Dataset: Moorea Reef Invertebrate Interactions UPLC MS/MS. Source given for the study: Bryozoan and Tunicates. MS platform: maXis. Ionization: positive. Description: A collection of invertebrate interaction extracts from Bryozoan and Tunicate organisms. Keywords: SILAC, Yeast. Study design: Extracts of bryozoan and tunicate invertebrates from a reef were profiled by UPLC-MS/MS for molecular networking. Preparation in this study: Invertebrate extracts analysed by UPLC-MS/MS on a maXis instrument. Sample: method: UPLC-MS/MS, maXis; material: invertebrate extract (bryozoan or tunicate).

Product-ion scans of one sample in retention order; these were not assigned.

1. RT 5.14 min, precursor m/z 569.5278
Mass,relative abundance
296.2552,100
521.1559,25
437.1878,24
213.1139,21
457.6608,21
297.2521,19
350.2576,19
428.8505,17
393.3544,16
475.0341,16
299.1498,15
387.8629,14
106.0635,14
437.2336,13
258.9950,13
280.9150,13
390.8515,13
479.1046,13
411.8403,12
295.8154,12
297.2984,12
290.1030,11
528.8029,11
298.2637,11
455.7905,11
486.8633,11
280.1621,10
493.8265,10

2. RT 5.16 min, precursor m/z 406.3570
Mass,relative abundance
300.2885,100
344.3196,46
301.2897,26
346.9079,26
350.8831,24
212.2419,22
328.0054,21
310.8762,19
290.8995,18
299.9035,18
327.8830,18
242.9210,18
115.0713,17
240.2597,17
314.3083,17
279.6961,17
315.1128,17
359.2368,17
256.2585,16
340.2865,16
341.2332,16
286.1596,16
146.1175,15
388.3526,15
295.1964,15
338.8937,15
184.0783,14
296.2670,14

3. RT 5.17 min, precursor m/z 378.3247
Mass,relative abundance
286.2724,100
221.0522,26
300.8618,22
345.8899,21
300.2929,19
238.2477,18
255.8930,18
269.2118,18
174.0323,17
187.2273,17
330.8791,17
242.2570,17
137.1349,16
231.1936,16
278.8485,16
287.2859,16
130.0844,16
360.3135,16
140.9837,15
174.8072,15
330.3185,15
376.3625,15
355.2182,15
375.9035,15
294.8377,14
305.3669,14
340.7930,14
314.3365,14

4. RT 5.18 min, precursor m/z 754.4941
Mass,relative abundance
340.2820,100
341.2835,34
437.1952,26
555.2833,11
585.9780,10
427.3234,9
385.8128,8
65.9382,8
415.2115,8
340.9214,8
591.7215,8
267.0491,7
342.2889,7
337.2040,7
555.7693,7
437.3271,6
439.2047,6
648.7753,6
734.3898,6
341.0316,6
564.3422,6
265.1608,6
608.0601,6
339.8315,6
752.9285,6
709.2911,5
752.5519,5
316.0772,5

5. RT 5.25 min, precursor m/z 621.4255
Mass,relative abundance
621.4173,100
437.1874,11
478.8252,9
619.8379,8
586.7673,8
288.9248,8
483.2879,8
522.7728,8
438.2086,7
595.8648,7
468.8329,7
385.7265,7
439.1879,7
107.9768,7
401.2071,7
526.8097,7
529.8041,7
552.8015,7
483.8478,7
476.5083,6
450.9027,6
616.6728,6
264.2674,6
381.1930,6
573.2214,6
371.2437,5
459.8240,5
483.0038,5

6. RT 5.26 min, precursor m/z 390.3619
Mass,relative abundance
328.3201,100
390.3605,43
284.2892,21
240.2655,20
329.3219,19
132.1035,18
368.8896,15
146.1193,14
366.9069,13
149.0308,12
102.0885,12
313.9342,12
250.8683,11
372.3622,11
285.2842,11
273.8555,11
228.2300,10
330.3197,10
351.8557,10
355.8778,10
220.0623,10
298.9016,10
322.3224,10
362.9023,10
338.8822,9
323.1922,9
350.8640,9
372.8935,9

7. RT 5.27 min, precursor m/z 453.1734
Mass,relative abundance
300.2903,100
450.3769,93
302.2992,67
451.3824,53
389.3451,52
345.3134,45
340.2673,39
408.2410,38
300.1750,37
396.8166,37
125.0969,36
316.8373,36
390.4240,36
288.8907,35
405.2445,35
414.8489,34
381.8608,33
256.2649,32
378.8623,32
388.2655,32
388.3343,32
341.2416,31
450.0496,31
416.8376,31
237.0146,30
296.2560,30
184.0778,29
274.1483,28

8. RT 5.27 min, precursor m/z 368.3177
Mass,relative abundance
322.1165,100
336.8711,100
161.0816,93
129.0992,91
160.0282,91
248.8716,89
275.1470,84
323.3064,84
182.9704,82
247.1113,76
285.1068,76
352.3310,76
109.0582,75
233.8924,75
106.0816,69
282.2392,65
354.3557,65
195.0607,64
104.1099,62
241.0768,62
288.9448,60
293.1285,60
306.8904,60
351.1021,56
142.0575,55
314.2088,55
283.1455,53
309.1559,51

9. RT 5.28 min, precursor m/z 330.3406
Mass,relative abundance
330.3366,100
312.3275,36
270.2810,31
281.1577,22
272.2547,22
281.8885,22
102.0904,20
106.0878,20
232.0376,18
255.9942,18
313.3252,18
252.2813,17
219.1661,17
268.3073,17
298.8807,17
106.8471,17
284.9187,17
158.9055,16
269.9218,16
322.3522,16
209.0505,15
283.9761,14
315.1862,14
107.0816,13
296.8760,13
186.9194,12
199.9860,12
237.9003,12

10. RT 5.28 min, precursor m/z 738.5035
Mass,relative abundance
437.1925,100
438.1957,40
454.1772,14
324.2938,12
436.6610,12
640.8346,11
274.0627,10
438.2585,10
361.2594,10
353.9253,9
612.7666,9
630.1749,9
436.7483,9
642.6989,9
342.0417,9
640.7087,9
701.7826,9
356.6508,8
320.0601,8
209.0850,8
439.2292,8
440.1926,8
439.2020,7
596.2382,7
638.7668,6
308.9217,6
717.6839,6
437.3653,5

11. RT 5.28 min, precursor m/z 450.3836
Mass,relative abundance
300.2914,100
388.3404,85
301.2885,57
239.2643,30
269.9198,29
341.2440,28
370.8718,28
409.1739,28
318.1486,27
359.2685,26
159.1111,25
406.8517,25
132.0995,25
352.3741,25
387.8423,25
203.1826,24
114.0895,24
123.1623,24
302.2980,24
307.9087,23
178.0430,21
432.8912,21
416.8660,21
351.8703,20
383.8144,20
389.3410,20
227.1703,20
247.7214,20

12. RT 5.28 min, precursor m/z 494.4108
Mass,relative abundance
344.3123,100
345.3567,72
474.7207,71
286.1353,68
350.8562,68
481.2084,64
281.0276,63
388.3304,62
232.1770,60
264.0958,56
357.0904,56
315.1791,55
436.7400,51
187.0772,50
444.6858,50
388.4066,49
432.4775,49
432.3493,47
135.0048,46
201.0957,46
430.8535,46
434.1750,46
334.2297,45
352.8746,45
412.8594,45
298.2037,44
345.3234,42
165.0948,41

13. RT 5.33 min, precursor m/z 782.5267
Mass,relative abundance
437.1888,100
368.3145,68
369.3188,53
438.1957,48
574.0649,42
415.5032,40
628.3447,39
367.1509,38
440.2100,37
600.3841,37
134.9980,35
635.8405,35
573.5646,34
574.7560,32
437.2521,30
629.4072,29
666.7405,29
690.6788,29
640.7248,27
552.0771,25
576.8990,25
689.6650,25
634.8829,24
371.4433,23
631.6846,23
640.2466,23
780.2301,22
120.1288,21

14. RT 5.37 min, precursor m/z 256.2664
Mass,relative abundance
256.2628,100
199.9288,71
234.9415,53
194.9245,43
98.9933,42
218.9216,41
212.9158,39
198.0106,38
236.9433,38
97.9906,37
180.9233,35
219.8939,35
170.0141,35
116.0630,32
216.9307,32
235.9531,32
248.9374,32
105.0659,31
154.9984,31
237.9278,31
217.9340,29
252.9482,29
199.1064,26
232.9655,26
240.2621,26
253.9389,26
198.9297,25
142.0693,24

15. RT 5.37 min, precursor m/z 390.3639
Mass,relative abundance
328.3206,100
390.3587,35
284.2929,35
330.3287,24
146.1170,22
149.0219,22
368.8863,18
132.1045,18
329.3344,16
243.2339,15
316.9080,14
236.8500,13
303.1491,13
319.8785,13
110.9753,12
240.2647,12
352.8669,12
256.2647,11
197.9350,11
318.2939,11
217.1126,11
268.0765,11
273.9835,11
285.2961,11
314.8414,11
355.0898,10
266.2820,10
230.1598,10

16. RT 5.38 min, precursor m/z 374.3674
Mass,relative abundance
312.3238,100
354.3405,61
313.3314,33
355.3426,22
355.8826,20
372.2441,20
252.9166,20
134.9423,18
135.0440,18
215.8835,18
223.0254,17
109.0997,17
246.0961,17
216.0296,15
268.3051,15
314.3383,15
336.8746,15
222.8977,15
306.1764,15
215.1331,15
257.8783,15
311.9458,14
357.8875,14
227.1253,14
356.3577,14
113.0107,13
240.0124,13
284.2844,13

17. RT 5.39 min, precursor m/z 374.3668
Mass,relative abundance
374.3633,100
312.3263,90
102.0905,45
285.8798,31
107.9747,30
354.8895,29
336.3151,25
298.8568,25
310.8966,24
198.9523,24
298.3069,23
91.0955,22
159.1187,22
270.2860,22
270.9371,22
269.3059,21
152.0389,21
319.8681,21
146.1162,20
270.2206,20
338.3440,20
213.0205,19
336.8858,19
273.8751,19
286.3036,18
319.1180,18
144.0988,18
242.8961,18

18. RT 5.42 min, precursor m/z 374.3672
Mass,relative abundance
312.3252,100
313.3358,22
354.8834,20
184.1428,17
310.3010,16
355.8891,16
127.0713,15
102.1008,15
314.0576,13
119.0868,13
330.0869,13
354.3412,13
369.3952,13
300.8960,13
335.1580,13
150.1086,12
286.3088,12
354.9892,12
251.9122,12
314.3291,12
269.3094,11
321.8636,11
336.8724,11
98.8609,11
255.0821,11
268.2692,11
357.0608,11
317.2911,11

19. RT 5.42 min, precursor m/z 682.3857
Mass,relative abundance
153.0290,100
411.2867,98
454.1747,59
565.3313,51
297.2456,50
397.2768,49
221.0579,46
100.0496,45
547.3065,42
679.4614,40
566.3224,38
455.1854,38
680.4742,38
199.0535,31
125.0325,30
286.0933,28
300.1444,28
90.0526,28
283.1128,28
437.1909,28
565.8311,28
232.0742,27
355.1170,27
412.2903,27
496.4459,27
514.9623,27
430.3035,26
533.9739,26

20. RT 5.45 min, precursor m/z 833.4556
Mass,relative abundance
437.2007,100
438.2035,38
687.7444,32
772.8034,32
420.3517,28
622.7783,27
656.7074,25
772.6873,23
781.2529,23
439.1966,21
674.1824,21
395.7561,21
654.8026,21
692.8342,21
440.1934,20
400.3752,20
419.7468,20
677.4916,20
413.7254,19
658.7631,19
480.6509,18
706.2274,18
720.7415,18
236.8833,17
449.1689,16
423.1685,16
438.3092,15
702.7273,15

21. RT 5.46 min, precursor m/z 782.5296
Mass,relative abundance
368.3136,100
369.3142,33
437.1884,27
103.0717,12
366.3171,12
499.1711,11
689.3784,10
339.2929,10
248.0382,10
197.1250,9
453.1742,9
439.8265,8
319.2466,8
651.0877,8
780.4974,8
96.9208,8
197.9888,8
437.2358,8
171.1138,8
366.3970,8
559.7873,7
610.6921,7
545.2896,7
338.1472,7
396.3659,7
439.1885,7
498.8157,7
497.3819,7

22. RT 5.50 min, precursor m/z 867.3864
Mass,relative abundance
453.1720,100
454.1761,40
540.1468,34
368.3110,31
455.1642,28
690.7322,28
705.1822,28
805.4775,27
453.9370,26
713.6636,26
199.7729,25
755.0594,25
686.1555,25
815.7896,24
468.8297,18
452.6624,16
455.1965,14
558.2313,13
714.8065,13
486.4073,12
461.2251,11
453.2932,10
455.6804,10
770.1252,9

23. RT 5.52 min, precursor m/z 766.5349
Mass,relative abundance
437.1921,100
438.1949,96
437.2540,33
535.8330,32
378.2789,27
119.0869,26
576.7946,25
688.2092,25
363.0620,23
598.7094,23
322.1423,23
406.8447,23
283.1194,22
368.3108,22
503.0180,22
317.1427,21
453.1827,21
316.8169,19
439.1825,19
580.5504,19
387.2794,19
391.3176,19
431.3377,19
623.7520,19
352.3246,18
437.8849,18
357.2078,18
379.2854,18

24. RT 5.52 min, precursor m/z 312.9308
Mass,relative abundance
258.8978,100
218.1285,42
106.0870,41
296.9229,40
241.0558,39
128.9459,38
162.9935,38
165.0134,36
243.0145,36
298.3078,36
236.8682,36
158.9272,35
103.9560,34
208.9216,34
220.9044,34
272.2980,34
312.9318,34
294.9198,33
153.0907,30
203.1009,30
224.9281,30
267.9113,30
278.9084,30
179.0320,29
240.0285,29
254.2508,27
289.9031,27
290.2452,26

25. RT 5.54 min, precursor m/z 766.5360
Mass,relative abundance
437.1956,100
438.1978,56
522.8008,27
322.0567,23
284.7214,20
555.9822,20
436.6580,18
644.1888,18
615.0991,17
668.7045,17
439.2007,16
107.9646,16
434.1057,15
489.2580,15
468.2954,14
349.1603,14
354.2593,14
440.1979,14
619.7596,14
438.1180,14
567.1052,14
540.8077,13
126.0600,12
327.1559,12
361.2565,12
564.7820,12
454.1613,12
392.8535,11

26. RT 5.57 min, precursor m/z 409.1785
Mass,relative abundance
314.8620,100
406.3511,90
253.0595,81
196.0178,80
287.2540,80
313.8006,80
217.9785,79
236.1614,77
240.9414,70
312.8781,69
316.8485,69
266.1106,67
279.1308,67
215.9541,64
292.9009,63
297.1850,63
299.1699,63
300.8720,63
177.0865,61
310.8935,61
329.1229,60
336.8717,59
341.1821,59
240.9198,56
301.1447,56
135.1136,54
208.1374,54
257.2692,54

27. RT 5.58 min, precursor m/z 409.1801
Mass,relative abundance
128.0911,100
240.0989,94
223.9265,83
297.3355,82
119.0238,76
121.1028,66
370.8823,62
371.1822,62
368.3214,61
257.1540,59
363.2318,59
369.9034,58
379.2845,58
274.8635,55
317.6877,55
360.2433,54
375.1627,54
331.2584,52
238.2533,51
210.1304,49
299.1663,46
147.1952,45
225.1604,45
370.1483,45
175.0278,44
207.0911,42
314.3224,42
351.1470,42

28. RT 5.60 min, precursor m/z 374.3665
Mass,relative abundance
312.3231,100
286.3038,28
284.2948,19
313.3325,19
354.8829,16
314.3289,16
356.3534,13
201.1212,12
179.1382,12
249.8957,12
293.3535,12
193.2318,11
254.2440,11
202.7861,11
150.1150,11
177.1631,10
270.2469,10
150.9813,10
102.0868,10
107.0858,10
131.0865,10
251.0730,10
235.8526,9
237.0790,9
306.8976,9
168.9557,9
269.2995,9
314.2126,9

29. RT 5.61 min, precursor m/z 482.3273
Mass,relative abundance
184.0712,100
408.8363,33
395.3799,27
125.0013,22
122.8801,22
265.0666,22
366.8535,21
104.1060,20
299.2490,20
197.0716,20
331.8851,20
413.9475,20
139.0212,19
445.0847,19
379.1762,19
185.0756,18
437.1686,18
285.2379,18
269.1004,17
238.2197,17
184.9912,16
465.3381,16
129.0496,16
337.3279,16
368.8294,16
159.9679,16
230.9302,16
246.0777,16

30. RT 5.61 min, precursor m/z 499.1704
Mass,relative abundance
256.2675,100
453.1541,86
499.1631,69
251.0525,62
143.0003,59
471.1632,59
365.0842,56
437.2052,52
222.0673,51
324.6670,50
400.8645,50
124.0204,47
232.0226,47
253.0624,46
373.7042,46
320.8722,45
416.1884,45
205.1266,44
305.0398,44
382.0204,42
397.3638,42
307.0858,41
314.3325,41
110.9734,40
323.3102,40
324.2801,40
233.0568,39
277.1038,39

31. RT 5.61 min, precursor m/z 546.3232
Mass,relative abundance
437.1949,100
405.2969,26
438.1961,26
495.9582,23
503.0662,22
460.3317,21
241.0800,19
227.0626,18
513.1221,18
389.2815,17
119.0849,16
466.2395,16
125.0436,16
147.1205,16
438.8878,15
277.9454,15
425.2614,15
432.8543,15
238.0017,15
316.1794,15
468.8242,15
504.3563,15
132.9055,14
184.0859,14
234.1847,14
132.1019,14
285.2413,14
314.2725,14

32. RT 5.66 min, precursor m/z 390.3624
Mass,relative abundance
328.3214,100
390.3580,80
284.2944,55
329.3214,21
285.2957,12
146.1174,12
132.1031,11
178.0564,10
298.3071,9
327.9222,8
247.0991,7
286.3051,7
102.0890,7
138.0913,6
186.1265,6
142.0506,6
228.2421,6
158.9934,6
183.0594,6
319.7972,6
155.0011,6
297.2260,6
207.1456,6
238.2412,6
273.7437,6
120.0045,6
147.1157,6
332.8860,6

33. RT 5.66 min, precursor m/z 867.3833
Mass,relative abundance
453.1671,100
454.1712,30
454.3264,21
455.1650,20
455.7940,9
452.3244,9
455.3231,8
521.1399,8
438.1924,7
453.2275,6
456.1678,6
219.7645,6
437.1934,6
473.1841,6
697.2488,6
726.7125,6
524.1517,6
104.1080,6
454.2264,6
745.1002,6
453.7435,5
456.2400,5
375.4558,5
456.9498,5
302.2983,5
777.1273,5
848.0035,5
357.1509,5

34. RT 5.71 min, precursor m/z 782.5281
Mass,relative abundance
368.3120,100
369.3140,24
437.1891,17
370.3247,10
438.1958,6

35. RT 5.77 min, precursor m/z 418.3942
Mass,relative abundance
356.3488,100
312.3235,36
357.3542,21
312.2795,19
408.1403,14
358.3541,14
134.0657,12
120.1045,12
312.3639,12
107.0856,11
265.0468,11
280.8441,11
350.8616,11
135.0786,11
119.0868,11
233.0262,11
351.3814,11
132.1028,11
240.0247,11
313.3334,11
120.0892,10
212.9535,10
333.9786,10
340.2451,10
354.3405,10
133.0612,9
203.8209,9
310.6683,9

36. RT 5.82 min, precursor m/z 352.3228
Mass,relative abundance
336.3223,100
233.9987,96
224.2061,93
231.0689,85
329.8875,72
289.9191,71
149.9929,70
254.1041,68
106.0882,67
338.3436,67
320.8717,65
116.0694,64
109.0935,62
102.0903,61
170.9728,59
297.1157,59
352.3253,59
207.0135,55
201.1294,54
296.2934,54
310.3108,52
123.8674,51
286.9364,51
294.9187,51
312.2514,51
297.8910,49
331.8846,48
278.1540,46

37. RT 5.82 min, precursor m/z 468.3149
Mass,relative abundance
104.1078,100
184.0687,90
150.0733,64
105.1311,63
466.3826,61
123.1137,57
168.0843,57
154.0564,53
261.1367,53
272.2906,50
361.8188,50
294.8675,48
112.0844,47
135.1133,46
165.0563,46
292.9103,46
254.2531,45
294.2769,44
98.0969,42
120.0892,42
196.0702,41
332.1999,41
370.8868,41
429.0921,41
413.2592,40
430.8614,40
224.1019,39
240.1017,38

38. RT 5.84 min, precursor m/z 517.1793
Mass,relative abundance
146.9788,100
91.0557,47
270.2108,43
173.0468,42
251.0509,42
313.2754,42
463.9575,42
344.8987,42
104.1072,41
408.3618,41
341.0789,40
352.3109,38
373.2160,37
439.3212,37
184.0761,36
441.1449,36
147.0119,35
240.2377,35
383.8458,35
416.9150,35
185.0101,33
249.0193,33
394.8224,33
276.1445,32
417.0002,32
514.4340,32
462.3133,31
176.9884,31

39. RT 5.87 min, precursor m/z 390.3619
Mass,relative abundance
298.3081,100
390.3567,100
228.2320,90
149.0219,62
328.3181,51
350.9984,47
356.8806,43
320.3952,41
167.1098,38
373.3586,38
137.1232,37
229.1054,37
322.0400,37
207.0942,36
165.1947,36
299.3162,36
159.8851,34
229.2381,34
342.3360,33
124.0360,32
240.2737,32
306.8736,32
319.0793,32
365.0009,32
179.1091,31
140.9600,30
310.3153,29
290.9672,28

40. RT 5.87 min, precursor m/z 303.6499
Mass,relative abundance
184.0719,100
284.2972,85
296.0580,73
122.1053,60
181.0281,58
166.0497,57
137.0323,54
158.0394,54
235.1111,53
236.9813,53
277.1107,53
112.9901,52
301.2931,52
301.3379,52
149.0934,51
121.0137,49
280.1219,49
283.2932,49
290.9027,49
212.9570,48
244.9393,48
279.3501,48
104.1125,47
95.9130,45
182.9788,45
160.9633,43
221.0934,43
119.0869,42

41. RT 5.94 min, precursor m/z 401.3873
Mass,relative abundance
338.3399,100
339.3425,30
150.1123,13
294.3145,13
399.3494,13
354.9661,9
382.3688,9
333.1032,8
141.0919,8
329.9164,8
398.3542,8
244.0939,7
339.1490,7
184.0265,7
300.9300,7
113.0050,7
224.9155,7
135.0394,6
264.9626,6
319.0644,6
322.8414,6
356.3351,6
340.3399,6
191.0617,6
241.2743,6
257.8879,6
212.2141,6
254.0946,6

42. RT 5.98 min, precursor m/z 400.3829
Mass,relative abundance
338.3406,100
382.3676,19
339.3435,16
102.0916,10
336.3273,9
264.8853,7
212.9945,7
339.3809,6
338.2820,6
317.1953,6
327.1518,6
95.0868,6
256.0422,6
274.2559,6
103.0958,6
299.2249,5
90.0998,5
128.1542,5
332.0301,5
360.1529,5
132.1041,5
212.1941,5
342.3033,5
344.2490,5
350.8602,5
354.1277,5
364.0664,5
261.3043,5

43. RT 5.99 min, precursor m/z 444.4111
Mass,relative abundance
382.3651,100
184.0726,50
338.3367,48
104.1060,29
132.0970,29
384.3994,24
176.9964,24
230.2265,23
315.3524,23
102.0182,22
136.1234,22
300.9339,20
180.0845,20
307.0998,20
335.1578,20
311.1353,20
331.1817,19
424.3965,19
241.0430,19
350.8788,19
146.1090,18
339.3401,18
162.1133,18
263.0563,18
265.0699,18
406.2505,18
441.3771,18
313.3530,18

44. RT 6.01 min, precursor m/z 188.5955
Mass,relative abundance
156.0603,100
130.0911,97
141.9747,90
165.0906,90
156.0790,77
138.0680,76
168.0753,76
147.0699,70
156.9585,70
144.9597,64
130.0026,61
167.0301,60
174.2105,60
120.0786,54
158.0218,43
181.9846,43
182.9948,40
176.1428,17

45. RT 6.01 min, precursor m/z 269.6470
Mass,relative abundance
98.9780,100
163.1152,98
112.9876,93
229.1143,90
184.0785,86
254.2808,86
107.0858,85
146.0394,85
178.0538,85
165.9932,81
254.2504,80
135.0835,78
150.0419,78
223.1149,78
239.9296,78
248.9440,78
124.9991,76
136.0817,68
139.0677,68
170.1575,68
197.0577,68
136.9322,64
244.0198,63
247.0022,63
149.0107,58
174.9806,56
212.9278,56

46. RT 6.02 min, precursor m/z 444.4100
Mass,relative abundance
382.3642,100
338.3384,41
132.1042,38
380.3491,29
383.3698,25
336.3169,20
426.3821,18
382.4095,17
161.1298,17
225.1367,17
299.2375,17
219.1693,16
246.1589,16
364.2487,16
230.1722,16
384.3718,16
269.9397,16
323.0171,16
324.0367,16
336.1163,16
355.1428,15
147.0144,15
336.1527,15
369.3072,15
120.0807,14
178.0379,14
223.9981,14
240.1022,14

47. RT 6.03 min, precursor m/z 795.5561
Mass,relative abundance
437.1986,100
511.2990,69
584.7551,65
396.3539,63
199.0590,61
192.1054,60
378.3350,56
793.3113,56
421.3085,50
421.3452,50
703.8501,50
162.0677,49
578.2179,49
576.4258,47
732.0139,47
423.3532,44
669.7632,44
423.1973,43
437.2434,43
415.2151,42
587.2443,42
664.6924,42
334.3063,40
517.7913,40
547.2551,40
785.0259,40
612.7916,39
647.1240,39

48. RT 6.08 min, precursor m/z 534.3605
Mass,relative abundance
475.2780,100
104.1072,47
476.2816,30
177.9928,12
184.0829,9
123.0588,8
431.2738,8
302.0703,8
314.1529,8
130.0027,8
104.1345,8
167.0430,7
204.0230,7
334.2557,7
515.3372,7
411.2774,7
321.1397,7
357.1737,7
139.0163,7
291.1912,7
354.8582,7
160.0637,6
193.1020,6
247.1086,6
261.0410,6
252.0544,6
358.8635,6
369.3074,6

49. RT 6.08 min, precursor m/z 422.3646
Mass,relative abundance
420.3426,100
207.0999,22
349.0931,21
216.0301,21
356.3510,21
306.8735,20
420.3932,20
105.0702,19
282.9485,19
161.0945,18
241.1544,18
299.9791,18
357.3532,18
377.1692,18
318.7242,17
316.0276,17
253.0120,16
274.1026,16
401.4185,16
240.2749,15
313.3250,14
341.2409,14
249.1827,14
320.3027,14
328.3799,14
332.9043,14
337.1602,14
362.1565,14

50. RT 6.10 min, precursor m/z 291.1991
Mass,relative abundance
249.1856,100
184.0771,31
219.1780,30
233.1541,23
104.1147,23
166.1212,19
234.1512,19
192.1081,18
162.9475,18
139.0278,17
166.0623,17
133.0683,16
115.0028,16
217.1594,16
203.1034,15
228.0527,15
158.9833,15
159.9830,14
167.9541,14
118.9174,14
219.1350,14
231.9286,14
136.9372,13
181.0145,13
97.0068,12
161.0943,12
147.0457,12
180.9529,12

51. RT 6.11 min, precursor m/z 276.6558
Mass,relative abundance
234.9511,100
228.9787,99
216.9421,42
244.1351,41
149.0251,39
254.2883,39
184.0693,39
237.1157,36
156.9485,35
180.0364,35
229.1172,34
230.1362,34
93.0728,34
223.1801,34
235.9572,34
180.8834,33
209.9719,32
172.9448,31
150.0297,31
210.9635,31
107.0878,30
126.0017,30
134.9417,30
136.9312,30
274.9262,30
136.1234,29
121.9778,29
135.0950,28
